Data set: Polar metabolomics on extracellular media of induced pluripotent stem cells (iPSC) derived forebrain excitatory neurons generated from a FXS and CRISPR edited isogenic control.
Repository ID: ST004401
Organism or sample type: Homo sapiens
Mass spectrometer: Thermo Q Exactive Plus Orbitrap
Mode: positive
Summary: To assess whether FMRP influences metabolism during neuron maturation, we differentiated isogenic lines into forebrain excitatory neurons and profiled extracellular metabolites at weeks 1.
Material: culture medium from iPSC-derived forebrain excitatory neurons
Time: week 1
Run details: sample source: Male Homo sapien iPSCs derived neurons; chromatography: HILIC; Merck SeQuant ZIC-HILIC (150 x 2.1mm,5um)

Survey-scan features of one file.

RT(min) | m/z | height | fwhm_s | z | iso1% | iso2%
2.56 | 130.123 | 5.4e5 | 95 | - | - | -
2.61 | 114.092 | 1.8e7 | 11 | 1 | 6 | -
2.61 | 104.071 | 8.2e5 | 22 | - | - | -
2.63 | 400.101 | 8.1e7 | 45 | 1 | 15 | 2
2.63 | 422.083 | 1.6e6 | 52 | 1 | 16 | 3
2.63 | 194.085 | 1.2e6 | 49 | 1 | 10 | 5
2.66 | 267.145 | 7.3e5 | 24 | 1 | 17 | -
2.66 | 799.195 | 6.9e5 | 42 | 1 | 38 | -
2.68 | 130.159 | 1.0e6 | 7 | - | - | -
2.80 | 338.146 | 9.7e6 | 26 | 1 | 15 | 2
2.82 | 88.076 | 2.7e6 | 27 | - | - | -
2.87 | 73.077 | 1.1e6 | 12 | - | - | -
2.90 | 175.087 | 5.3e5 | 16 | - | - | -
2.97 | 130.159 | 1.1e6 | 13 | - | - | -
2.97 | 97.076 | 1.1e6 | 16 | - | - | -
2.99 | 224.114 | 3.8e7 | 19 | 1 | 10 | -
2.99 | 154.072 | 5.1e6 | 19 | 1 | 6 | -
2.99 | 98.072 | 1.3e6 | 40 | - | - | -
2.99 | 104.107 | 8.6e5 | 42 | - | - | -
2.99 | 182.085 | 5.6e5 | 19 | - | - | -
3.02 | 225.111 | 6.2e5 | 20 | - | - | -
3.04 | 112.087 | 1.1e6 | 45 | - | - | -
3.06 | 186.112 | 1.4e6 | 47 | 1 | 12 | -
3.16 | 74.097 | 5.6e6 | 27 | - | - | -
3.16 | 73.077 | 1.7e6 | 19 | - | - | -
3.16 | 112.087 | 1.1e6 | 20 | - | - | -
3.16 | 100.112 | 5.1e5 | 83 | 1 | 9 | -
3.23 | 74.097 | 4.3e6 | 9 | - | - | -
3.26 | 355.063 | 1.6e6 | 14 | 1 | 19 | 5
3.28 | 123.055 | 4.8e7 | 13 | 1 | 7 | -
3.33 | 88.076 | 2.6e6 | 11 | - | - | -
3.33 | 172.097 | 8.2e5 | 39 | 1 | 12 | -
3.35 | 104.071 | 6.7e5 | 53 | - | - | -
3.38 | 167.093 | 3.3e6 | 16 | 1 | 8 | -
3.38 | 130.159 | 1.2e6 | 22 | - | - | -
3.38 | 119.090 | 6.6e5 | 83 | - | - | -
3.40 | 341.127 | 6.1e6 | 39 | 1 | 14 | 4
3.47 | 178.123 | 2.6e7 | 69 | 1 | 12 | 1
3.47 | 88.076 | 2.8e6 | 29 | - | - | -
3.50 | 112.087 | 9.5e5 | 13 | - | - | -
3.50 | 91.055 | 5.9e5 | 72 | - | - | -
3.57 | 130.159 | 1.1e6 | 16 | - | - | -
3.59 | 97.076 | 1.1e6 | 9 | - | - | -
3.62 | 74.097 | 5.4e6 | 22 | - | - | -
3.64 | 124.087 | 5.4e5 | 86 | - | - | -
3.69 | 83.061 | 5.7e5 | 83 | - | - | -
3.71 | 139.050 | 1.1e6 | 12 | - | - | -
3.74 | 121.040 | 1.9e6 | 19 | 1 | 8 | -
3.74 | 97.076 | 9.7e5 | 6 | 1 | 9 | -
3.76 | 157.170 | 5.8e5 | 33 | 1 | 13 | -
3.79 | 73.077 | 1.8e6 | 94 | 1 | 4 | -
3.79 | 112.087 | 1.1e6 | 26 | 1 | 8 | -
3.79 | 124.076 | 5.7e5 | 17 | - | - | -
3.79 | 170.073 | 5.1e5 | 10 | - | - | -
3.81 | 74.097 | 5.3e6 | 17 | 1 | 6 | -
3.83 | 170.081 | 7.7e7 | 16 | 1 | 9 | -
3.83 | 152.071 | 1.2e7 | 16 | 1 | 9 | -
3.83 | 134.060 | 2.4e6 | 16 | 1 | 8 | -
3.83 | 97.076 | 1.5e6 | 17 | - | - | -
3.83 | 110.072 | 9.2e5 | 81 | - | - | -
3.83 | 83.061 | 5.6e5 | 7 | 1 | 6 | -
3.93 | 226.118 | 1.5e6 | 27 | 1 | 13 | -
3.93 | 111.092 | 5.3e5 | 51 | - | - | -
3.93 | 100.112 | 4.9e5 | 51 | - | - | -
3.95 | 150.055 | 7.0e5 | 22 | 1 | 10 | -
4.05 | 118.086 | 1.3e7 | 125 | - | - | -
4.05 | 136.062 | 6.0e6 | 38 | - | - | -
4.05 | 98.072 | 1.6e6 | 51 | - | - | -
4.05 | 112.087 | 1.1e6 | 28 | - | - | -
4.05 | 150.113 | 9.4e5 | 20 | 1 | 8 | -
4.05 | 130.123 | 4.9e5 | 64 | - | - | -
4.12 | 232.154 | 6.5e5 | 25 | - | - | -
4.12 | 128.954 | 6.1e5 | 75 | - | - | -
4.15 | 74.097 | 5.1e6 | 9 | - | - | -
4.22 | 130.159 | 1.2e6 | 35 | - | - | -
4.24 | 104.071 | 6.2e5 | 36 | - | - | -
4.29 | 268.104 | 1.8e6 | 19 | 1 | 10 | -
4.34 | 130.159 | 1.2e6 | 20 | - | - | -
4.36 | 222.116 | 3.0e6 | 20 | 1 | 10 | -
4.41 | 88.076 | 2.8e6 | 44 | - | - | -
4.41 | 119.090 | 8.1e5 | 29 | - | - | -
4.44 | 402.126 | 1.5e6 | 29 | 1 | 16 | 8
4.44 | 110.072 | 8.5e5 | 43 | - | - | -
4.44 | 124.087 | 6.2e5 | 51 | - | - | -
4.49 | 200.092 | 4.8e6 | 20 | 1 | 9 | -
4.49 | 222.085 | 4.7e5 | 16 | - | - | -
4.51 | 90.092 | 1.4e6 | 114 | - | - | -
4.51 | 116.071 | 4.7e5 | 38 | - | - | -
4.53 | 97.076 | 1.1e6 | 25 | - | - | -
4.56 | 104.071 | 7.3e5 | 25 | - | - | -
4.56 | 100.112 | 4.9e5 | 24 | - | - | -
4.56 | 140.082 | 4.8e5 | 143 | 1 | 8 | -
4.58 | 220.118 | 6.7e6 | 22 | 1 | 10 | 1
4.61 | 202.107 | 5.6e5 | 28 | 1 | 10 | -
4.63 | 136.062 | 5.8e6 | 22 | - | - | -
4.63 | 74.097 | 5.8e6 | 16 | - | - | -
4.63 | 88.076 | 2.7e6 | 6 | - | - | -
4.63 | 104.107 | 9.6e5 | 108 | - | - | -
4.66 | 130.159 | 1.1e6 | 9 | - | - | -
4.68 | 74.097 | 5.2e6 | 9 | - | - | -
